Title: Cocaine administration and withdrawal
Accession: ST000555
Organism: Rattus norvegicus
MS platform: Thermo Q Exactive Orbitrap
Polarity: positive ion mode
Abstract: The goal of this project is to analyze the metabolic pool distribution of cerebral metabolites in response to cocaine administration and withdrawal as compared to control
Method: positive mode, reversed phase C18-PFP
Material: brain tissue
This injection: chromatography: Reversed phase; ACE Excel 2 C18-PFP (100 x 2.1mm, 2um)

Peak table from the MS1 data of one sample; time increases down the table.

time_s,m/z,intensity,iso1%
358,612.3,7.0e4,-
358,795.5,5.1e4,48
358,864.9,5.1e4,84
358,635.0,5.0e4,-
358,999.7,4.7e4,-
358,980.7,4.6e4,-
358,849.6,4.4e4,-
358,885.2,4.0e4,84
358,998.8,3.9e4,-
358,703.8,3.8e4,-
358,919.7,3.8e4,77
358,484.2,3.7e4,-
358,721.0,3.6e4,-
358,913.4,3.6e4,-
358,717.3,3.6e4,-
358,857.1,3.4e4,-
358,614.4,3.3e4,-
358,897.2,1.2e5,-
358,687.1,1.2e5,-
358,798.3,8.8e4,-
358,825.8,6.9e4,-
358,886.8,6.9e4,-
358,694.3,6.4e4,-
358,892.4,5.7e4,-
358,800.4,5.2e4,-
358,797.5,4.1e4,-
358,729.3,4.1e4,-
358,973.3,4.0e4,-
358,995.0,3.7e4,-
358,904.5,3.6e4,-
358,943.2,3.5e4,-
358,426.1,1.5e5,-
358,692.3,1.1e5,51
358,428.4,1.0e5,-
358,688.4,9.5e4,-
358,409.5,9.4e4,-
358,496.0,9.0e4,-
358,506.3,9.0e4,-
358,695.4,6.7e4,47
358,895.5,5.5e4,-
